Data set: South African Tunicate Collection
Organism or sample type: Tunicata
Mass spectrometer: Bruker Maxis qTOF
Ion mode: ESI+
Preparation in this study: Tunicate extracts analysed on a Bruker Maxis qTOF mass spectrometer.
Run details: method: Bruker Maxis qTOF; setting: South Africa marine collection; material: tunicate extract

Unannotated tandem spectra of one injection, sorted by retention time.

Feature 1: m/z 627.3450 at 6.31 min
n,Mass,INTENSITY
1,333.1667,999
2,334.1725,436
3,337.1062,329
4,317.1829,152
5,335.1769,143
6,338.1054,117
7,331.1516,104
8,297.0918,99
9,316.2814,82
10,552.4965,82
11,315.1565,78
12,321.1924,74
13,102.0728,71
14,339.1079,63

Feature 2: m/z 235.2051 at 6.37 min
n,Mass,INTENSITY
1,235.2070,999
2,233.0758,396
3,233.1491,372
4,126.0921,368
5,233.1883,358
6,124.0737,344
7,220.2076,344
8,125.0846,320
9,209.1158,320
10,141.0920,311
11,179.0743,306
12,171.0277,278
13,217.1968,278
14,121.0886,273

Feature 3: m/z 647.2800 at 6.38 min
n,Mass,INTENSITY
1,337.1055,999
2,338.1086,139
3,333.1659,110
4,334.1719,41
5,335.1820,25
6,149.0586,14
7,339.1125,14
8,335.2168,13
9,387.2404,10
10,645.2667,10

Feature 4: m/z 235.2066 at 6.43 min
n,Mass,INTENSITY
1,235.2064,999
2,206.1847,409
3,134.1010,405
4,124.0790,392
5,125.0808,362
6,121.0845,353
7,140.1102,336
8,126.0920,327
9,233.1933,310
10,122.1014,263
11,161.0918,258
12,156.0341,245
13,165.0206,245
14,109.0866,241

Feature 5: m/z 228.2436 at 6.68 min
n,Mass,INTENSITY
1,228.2449,999
2,151.0374,288
3,209.1844,62
4,182.1098,60
5,132.9037,58
6,160.9897,52
7,109.1008,50
8,211.2201,48
9,152.0423,46

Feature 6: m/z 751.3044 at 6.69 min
n,Mass,INTENSITY
1,437.1938,999
2,438.1979,169
3,337.1075,122
4,395.1469,61
5,439.2085,50
6,338.1039,45
7,165.1006,42
8,459.5623,41
9,611.3433,33
10,333.1754,32

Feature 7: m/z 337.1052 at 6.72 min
n,Mass,INTENSITY
1,337.1058,999
2,335.1834,165
3,317.1688,22
4,293.1732,14
5,320.2911,10
6,335.2525,9
7,317.8080,8
8,196.9522,8
9,205.0820,8
10,238.2188,8
11,139.0785,7
12,149.0609,7
13,149.0294,7
14,274.1947,7

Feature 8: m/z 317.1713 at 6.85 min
n,Mass,INTENSITY
1,149.0614,999
2,105.0330,262
3,150.0629,107
4,315.1561,45
5,317.1722,44
6,297.1829,36
7,282.2824,34
8,149.0212,34
9,263.2381,34
10,287.1347,33
11,151.0740,23
12,153.1276,22
13,301.2092,22
14,241.0907,22

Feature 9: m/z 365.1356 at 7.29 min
n,Mass,INTENSITY
1,365.1362,999
2,121.0998,92
3,363.1938,70
4,158.1593,68
5,316.1545,64
6,262.1711,63
7,363.2198,62
8,119.0873,61
9,138.0844,59
10,157.0982,48
11,303.2827,48
12,147.1243,47
13,189.0542,44
14,345.2151,44

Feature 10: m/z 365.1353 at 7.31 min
n,Mass,INTENSITY
1,365.1378,999
2,363.2780,82
3,347.2592,52
4,295.1398,46
5,161.0651,39
6,186.9648,39
7,348.2283,39
8,253.1880,39
9,149.0635,38
10,194.0493,38
11,105.0663,37
12,169.0833,31
13,221.9905,29
14,279.1553,28

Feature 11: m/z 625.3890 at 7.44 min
n,Mass,INTENSITY
1,625.3903,999
2,337.1072,168
3,365.1345,151
4,333.1644,130
5,361.2444,92
6,236.0090,75
7,364.2025,75
8,440.3397,72
9,394.3056,70
10,623.3274,70
11,199.1552,66
12,495.2055,66
13,338.1128,59
14,339.1192,58

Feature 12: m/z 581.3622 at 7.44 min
n,Mass,INTENSITY
1,581.3644,999
2,337.1044,188
3,269.2057,107
4,365.1327,106
5,333.1763,91
6,475.2690,81
7,209.1915,79
8,321.2087,76
9,212.0617,74
10,579.3537,74
11,198.0705,72
12,451.3078,71
13,453.3042,70
14,436.7288,66

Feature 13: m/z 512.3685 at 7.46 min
n,Mass,INTENSITY
1,512.3705,999
2,184.0742,274
3,281.2461,221
4,104.1057,163
5,315.1640,106
6,166.0633,78
7,177.0967,73
8,266.2056,70
9,124.9980,69
10,279.2324,62
11,239.0864,55
12,492.2977,55
13,509.3474,54
14,196.1216,52

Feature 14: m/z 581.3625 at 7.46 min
n,Mass,INTENSITY
1,581.3661,999
2,235.1697,117
3,297.2071,75
4,337.1003,72
5,578.4180,68
6,265.1877,65
7,351.1431,60
8,424.2824,58
9,243.1422,50
10,239.1080,47
11,282.0956,47
12,302.2374,47
13,317.1796,47
14,323.1475,44

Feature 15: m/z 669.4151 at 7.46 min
n,Mass,INTENSITY
1,669.4197,999
2,365.1356,107
3,337.1023,103
4,366.1321,96
5,411.2157,66
6,131.1101,60
7,360.1754,58
8,140.1159,57
9,297.1042,56
10,333.1096,56
11,667.2886,56
12,657.4000,54
13,353.1743,53
14,280.1615,52

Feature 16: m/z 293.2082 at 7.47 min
n,Mass,INTENSITY
1,235.1699,999
2,293.2093,419
3,281.1557,294
4,279.1584,233
5,291.1937,230
6,237.1112,206
7,236.1731,156
8,221.1144,154
9,179.1030,151
10,149.0941,138
11,275.2085,119
12,275.2361,115
13,279.2316,89
14,237.1684,83

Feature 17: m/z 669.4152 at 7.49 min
n,Mass,INTENSITY
1,669.4174,999
2,365.1383,154
3,235.1654,62
4,184.0760,61
5,366.1449,58
6,413.2625,57
7,405.2682,53
8,422.2272,50
9,525.2716,49
10,301.1490,48
11,540.2842,47
12,481.2227,46
13,352.1134,45
14,430.1928,43

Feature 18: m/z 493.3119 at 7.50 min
n,Mass,INTENSITY
1,493.3136,999
2,235.1702,286
3,184.0742,208
4,281.2475,158
5,257.1499,153
6,168.0791,146
7,236.1723,111
8,104.1075,99
9,478.3367,91
10,421.2207,65
11,155.0683,60
12,243.1193,54
13,258.1688,54
14,382.1852,54

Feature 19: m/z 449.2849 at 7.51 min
n,Mass,INTENSITY
1,449.2861,999
2,217.1601,103
3,223.0955,80
4,211.1758,74
5,337.1652,67
6,235.1704,66
7,193.0836,60
8,195.1719,57
9,163.0779,55
10,141.1582,54
11,173.0704,53
12,257.1503,53
13,276.1611,53
14,243.1762,49

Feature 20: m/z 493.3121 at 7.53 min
n,Mass,INTENSITY
1,493.3116,999
2,184.0740,178
3,299.1659,91
4,168.0780,83
5,281.2481,66
6,257.1464,51
7,381.1850,36
8,478.3300,36
9,166.0589,33
10,236.1740,30
11,235.1732,29
12,243.1202,29
13,237.2254,28
14,353.3051,27

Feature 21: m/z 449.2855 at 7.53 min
n,Mass,INTENSITY
1,449.2874,999
2,337.1647,92
3,423.1824,46
4,174.1107,43
5,171.0957,42
6,366.3031,40
7,173.0772,38
8,199.0906,36
9,447.2243,36
10,195.1752,35
11,377.1798,34
12,223.0945,33
13,243.1691,31
14,237.1824,30

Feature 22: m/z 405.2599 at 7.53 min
n,Mass,INTENSITY
1,405.2612,999
2,211.1692,123
3,195.1714,113
4,202.0649,98
5,104.1063,85
6,403.2487,79
7,385.2179,65
8,294.2146,60
9,387.2839,57
10,202.7610,54
11,323.0987,54
12,402.2673,53
13,132.1117,52
14,145.1798,51

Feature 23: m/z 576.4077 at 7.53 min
n,Mass,INTENSITY
1,299.1617,999
2,576.4116,572
3,300.1675,248
4,559.3799,215
5,337.1044,172
6,301.1371,158
7,365.1340,109
8,303.1400,98
9,560.3925,94
10,301.2090,90
11,165.0897,85
12,330.1578,83
13,331.1885,81
14,448.2582,81

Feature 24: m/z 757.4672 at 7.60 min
n,Mass,INTENSITY
1,757.4697,999
2,365.1413,128
3,231.0862,121
4,184.0746,105
5,153.0547,102
6,128.0675,85
7,111.0473,79
8,754.5328,71
9,361.2404,69
10,357.1786,65
11,358.1713,63
12,421.2306,61
13,249.1379,55
14,337.1081,53

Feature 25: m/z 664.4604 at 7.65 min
n,Mass,INTENSITY
1,365.1374,999
2,664.4622,981
3,647.4250,415
4,357.2033,326
5,349.1380,319
6,454.3376,294
7,233.1901,254
8,661.4507,251
9,298.1368,236
10,209.0648,226
11,266.2573,218
12,325.2147,218
13,366.1334,215
14,219.1328,208

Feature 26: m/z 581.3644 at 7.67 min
n,Mass,INTENSITY
1,581.3664,999
2,301.1403,30
3,365.1369,18
4,469.2455,15
5,211.0498,11
6,201.1047,11
7,184.0744,11
8,302.1417,11
9,156.0838,10
10,271.1464,10
11,301.2200,10
12,531.0461,9
13,431.7759,9
14,155.0632,9

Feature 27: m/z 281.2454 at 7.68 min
n,Mass,INTENSITY
1,149.0237,999
2,279.2332,140
3,168.0279,111
4,150.0263,104
5,121.0278,92
6,281.2421,91
7,261.2208,64
8,262.1905,56
9,264.2361,50
10,279.1619,46
11,224.0890,45
12,153.0509,39
13,263.2396,38
14,151.0283,37

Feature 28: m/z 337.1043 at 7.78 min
n,Mass,INTENSITY
1,337.1055,999
2,335.1265,104
3,293.1761,93
4,335.1844,54
5,203.1044,49
6,319.1676,48
7,181.2093,45
8,335.2294,45
9,212.0285,43
10,135.0770,43
11,320.1739,43
12,299.1589,34
13,319.3070,29
14,161.0982,28

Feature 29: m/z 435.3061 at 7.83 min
n,Mass,INTENSITY
1,435.3071,999
2,433.2990,166
3,184.0712,129
4,152.0590,126
5,175.1137,115
6,433.2243,114
7,231.1808,108
8,209.1924,103
9,301.1407,103
10,389.3061,97
11,419.2843,89
12,424.0461,86
13,381.6684,85
14,399.2494,85

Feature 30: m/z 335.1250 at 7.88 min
n,Mass,INTENSITY
1,335.1253,999
2,333.1675,174
3,263.2350,80
4,301.2494,76
5,333.2353,76
6,295.1638,66
7,327.2049,63
8,234.0698,58
9,317.1776,53
10,333.3256,52
11,175.0787,47
12,279.1577,41

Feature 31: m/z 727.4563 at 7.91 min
n,Mass,INTENSITY
1,727.4592,999
2,184.0689,173
3,333.1653,94
4,420.2911,91
5,499.3969,81
6,509.2313,78
7,111.0446,75
8,338.1096,68
9,419.1918,66
10,446.2594,65
11,417.2087,61
12,337.1078,60
13,425.2941,60
14,447.2887,57

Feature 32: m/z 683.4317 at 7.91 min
n,Mass,INTENSITY
1,683.4344,999
2,184.0766,142
3,545.8186,72
4,401.2190,69
5,622.3889,62
6,680.4090,61
7,681.4177,61
8,251.2647,56
9,129.0596,55
10,293.7443,55
11,391.7391,55
12,632.4366,55
13,203.1748,54
14,277.1141,54

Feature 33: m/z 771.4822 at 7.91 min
n,Mass,INTENSITY
1,771.4849,999
2,184.0735,250
3,153.0534,162
4,273.0999,130
5,769.5908,112
6,768.5876,107
7,358.1506,75
8,111.0418,70
9,185.0751,69
10,768.4973,69
11,431.2188,63
12,461.2841,62
13,767.5356,56
14,231.0956,55

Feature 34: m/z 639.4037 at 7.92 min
n,Mass,INTENSITY
1,639.4092,999
2,365.1364,581
3,365.1949,177
4,184.0736,94
5,333.1692,77
6,636.3827,72
7,337.0970,70
8,637.3270,68
9,553.2993,65
10,298.0307,63
11,305.2253,63
12,636.4318,63
13,381.3386,62
14,366.1372,61

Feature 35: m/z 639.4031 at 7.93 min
n,Mass,INTENSITY
1,639.4092,999
2,365.1335,233
3,184.0741,127
4,637.3832,94
5,363.2505,72
6,178.1253,70
7,365.1885,67
8,361.2676,63
9,337.1047,61
10,301.1405,60
11,361.1857,57
12,366.1509,45
13,142.9432,44
14,433.0726,44

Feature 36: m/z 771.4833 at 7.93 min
n,Mass,INTENSITY
1,771.4843,999
2,184.0734,274
3,768.5862,134
4,769.5946,110
5,153.0550,95
6,460.2541,70
7,478.2813,64
8,125.0025,63
9,343.2621,60
10,441.1998,52
11,337.1033,51
12,150.0545,49
13,273.1015,47
14,286.1357,45

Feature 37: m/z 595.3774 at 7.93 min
n,Mass,INTENSITY
1,595.3820,999
2,301.1423,376
3,432.2815,165
4,319.2274,135
5,211.0537,126
6,162.0778,121
7,564.3317,96
8,184.0718,78
9,317.2082,77
10,148.0622,75
11,104.1063,74
12,305.1556,72
13,565.3135,69
14,302.1474,64

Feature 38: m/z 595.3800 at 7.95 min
n,Mass,INTENSITY
1,595.3799,999
2,301.1402,218
3,184.0743,121
4,211.0544,100
5,302.1439,98
6,337.0980,82
7,315.2320,81
8,432.2808,71
9,316.1959,56
10,564.3252,52
11,319.2219,51
12,284.2326,50
13,356.2766,50
14,317.2108,46

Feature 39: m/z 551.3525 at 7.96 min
n,Mass,INTENSITY
1,551.3555,999
2,301.1418,225
3,301.2045,76
4,413.2452,75
5,412.7494,71
6,184.0769,71
7,425.2204,68
8,277.2177,65
9,283.2190,64
10,549.3187,61
11,433.2736,60
12,287.1484,60
13,549.3895,58
14,142.0576,53

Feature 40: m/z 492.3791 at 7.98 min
n,Mass,INTENSITY
1,492.3798,999
2,168.0781,713
3,150.0689,594
4,283.2233,430
5,209.1898,280
6,353.3055,186
7,169.0843,139
8,301.1390,112
9,281.2444,105
10,284.2371,99
11,285.1813,99
12,232.1315,90
13,302.1398,90
14,166.0912,88

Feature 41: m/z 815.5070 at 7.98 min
n,Mass,INTENSITY
1,815.5112,999
2,184.0746,94
3,273.0982,92
4,457.2891,81
5,124.9976,64
6,427.2111,56
7,153.0539,49
8,168.0648,47
9,813.4710,47

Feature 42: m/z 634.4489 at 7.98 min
n,Mass,INTENSITY
1,634.4504,999
2,184.0732,471
3,617.4190,453
4,247.2050,313
5,618.4257,265
6,353.2006,233
7,365.1381,225
8,283.2211,217
9,353.3015,206
10,301.1414,190
11,329.2443,187
12,631.4395,182
13,117.0892,171
14,152.0578,171

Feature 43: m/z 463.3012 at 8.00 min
n,Mass,INTENSITY
1,463.3030,999
2,209.1902,124
3,460.2685,109
4,227.1937,100
5,253.2144,100
6,461.2692,95
7,257.1520,88
8,283.2292,80
9,287.2158,65
10,307.2576,63
11,257.0972,62
12,304.6694,62
13,249.1819,61
14,256.0728,60

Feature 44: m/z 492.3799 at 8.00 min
n,Mass,INTENSITY
1,168.0787,999
2,492.3802,792
3,150.0674,477
4,283.2257,458
5,209.1881,358
6,474.3705,190
7,353.3051,170
8,184.0692,137
9,109.0064,130
10,284.2295,113
11,169.0762,105
12,303.1785,93
13,327.1689,92
14,354.3039,92

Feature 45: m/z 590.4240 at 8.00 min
n,Mass,INTENSITY
1,590.4225,999
2,573.3997,621
3,574.3978,455
4,184.0738,315
5,247.2028,315
6,291.2244,247
7,126.0051,216
8,209.1962,214
9,279.0939,214
10,331.2275,211
11,301.1404,191
12,337.1053,181
13,302.1475,171
14,249.2070,164

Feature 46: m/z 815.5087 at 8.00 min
n,Mass,INTENSITY
1,815.5094,999
2,184.0750,213
3,375.2413,86
4,111.0395,69
5,273.0971,69
6,661.3680,58
7,168.0809,54
8,301.1285,53
9,435.3135,52
10,509.2938,52
11,133.0848,43
12,185.0784,41
13,419.1917,40

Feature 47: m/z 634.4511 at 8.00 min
n,Mass,INTENSITY
1,634.4509,999
2,184.0739,247
3,337.1031,231
4,338.1145,174
5,165.0873,154
6,617.4251,151
7,631.3063,128
8,462.3466,114
9,452.1870,103
10,491.3054,97
11,367.2070,94
12,84.8888,92
13,469.7570,92
14,361.0629,91

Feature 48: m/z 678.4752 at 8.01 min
n,Mass,INTENSITY
1,678.4753,999
2,365.1342,325
3,247.2031,168
4,338.1077,165
5,184.0719,159
6,337.0959,159
7,447.9509,141
8,376.2368,139
9,327.2552,137
10,442.7551,131
11,662.4556,131
12,102.8842,129
13,676.4666,123
14,467.3451,121

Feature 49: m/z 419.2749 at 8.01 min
n,Mass,INTENSITY
1,209.1900,999
2,419.2758,940
3,210.1955,382
4,113.0947,117
5,111.0793,70
6,227.2039,61
7,293.1274,61
8,211.1665,56
9,200.1035,55
10,209.1537,55
11,124.9958,51
12,139.0819,49
13,264.1393,48
14,109.1025,47

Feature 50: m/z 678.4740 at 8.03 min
n,Mass,INTENSITY
1,678.4785,999
2,365.1322,375
3,184.0737,245
4,291.2259,207
5,247.2093,201
6,337.0993,201
7,661.4473,193
8,149.0983,182
9,375.2536,167
10,663.4715,157
11,248.2101,148
12,367.3086,135
13,366.1422,129
14,526.4321,123

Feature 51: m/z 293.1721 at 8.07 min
n,Mass,INTENSITY
1,293.1722,999
2,291.2284,132
3,126.0901,88
4,275.2383,81
5,221.1187,75
6,277.2542,74
7,209.1897,64
8,291.2632,63
9,137.0967,52
10,125.0825,46
11,281.2509,46
12,291.1894,41
13,197.1087,39
14,201.1273,39

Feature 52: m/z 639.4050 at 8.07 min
n,Mass,INTENSITY
1,639.4068,999
2,184.0716,33
3,365.1345,29
4,553.2948,21
5,637.4511,17
6,636.4641,16
7,142.0623,16
8,331.1731,15
9,333.1598,14
10,554.3010,13
11,244.1344,13
12,156.0774,12
13,367.3151,12
14,411.6793,12

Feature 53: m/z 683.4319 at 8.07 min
n,Mass,INTENSITY
1,683.4335,999
2,184.0742,35
3,413.2020,17
4,234.1183,17
5,375.2559,16
6,597.3286,15
7,331.1720,14
8,474.2677,14
9,365.1380,13
10,134.0941,13
11,369.1415,13
12,420.1887,12
13,549.1312,12
14,280.1613,12

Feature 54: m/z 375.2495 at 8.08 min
n,Mass,INTENSITY
1,375.2513,999
2,373.2339,138
3,315.2000,98
4,223.0361,86
5,373.3087,78
6,209.1932,74
7,355.3156,74
8,149.0641,72
9,113.0613,69
10,171.0382,69
11,325.8606,69
12,161.1180,65
13,173.0730,65
14,207.1512,65

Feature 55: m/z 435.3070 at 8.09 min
n,Mass,INTENSITY
1,435.3099,999
2,231.1726,106
3,389.2976,40
4,209.1914,33
5,249.1867,29
6,417.2971,26
7,266.1364,23
8,433.2567,22
9,184.0790,20
10,423.2789,19
11,314.2058,19
12,193.0229,17
13,153.1314,17
14,225.1321,17

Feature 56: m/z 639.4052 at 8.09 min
n,Mass,INTENSITY
1,639.4081,999
2,184.0786,24
3,513.2763,22
4,287.1446,15
5,554.2971,15
6,375.1844,14
7,337.1025,13
8,636.4657,13
9,199.0906,13
10,637.2517,13
11,391.1939,13
12,186.0859,12
13,276.6936,12
14,451.2782,12

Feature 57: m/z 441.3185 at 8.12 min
n,Mass,INTENSITY
1,231.1725,999
2,232.1759,175
3,249.1814,138
4,315.1786,110
5,233.1843,54
6,235.1712,53
7,209.1887,48
8,249.2099,42
9,441.3161,38
10,233.0868,34
11,223.2010,32
12,235.2091,30
13,425.3052,30
14,209.1187,29

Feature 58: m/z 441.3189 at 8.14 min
n,Mass,INTENSITY
1,231.1729,999
2,315.1818,500
3,235.1702,175
4,227.1272,150
5,249.1835,134
6,441.3160,130
7,232.1728,119
8,184.0744,93
9,316.1799,90
10,250.1849,76
11,133.0863,75
12,209.1901,74
13,235.2048,74
14,197.1366,65

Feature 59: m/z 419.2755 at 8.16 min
n,Mass,INTENSITY
1,419.2775,999
2,209.1898,178
3,210.1923,43
4,417.2789,23
5,155.0683,22
6,111.0802,18
7,142.0591,18
8,293.1394,17
9,301.1460,15
10,399.2617,13
11,260.0890,13
12,184.0767,12
13,211.1962,12
14,274.1755,12

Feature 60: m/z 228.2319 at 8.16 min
n,Mass,INTENSITY
1,228.2326,999
2,226.1891,71
3,185.1122,50
4,145.9382,48
5,186.1066,46
6,226.1600,46
7,204.1455,45
8,211.1320,45
9,102.0899,40
10,172.1751,38
11,210.2216,38
12,133.0996,35
13,191.1775,31
14,209.1576,31
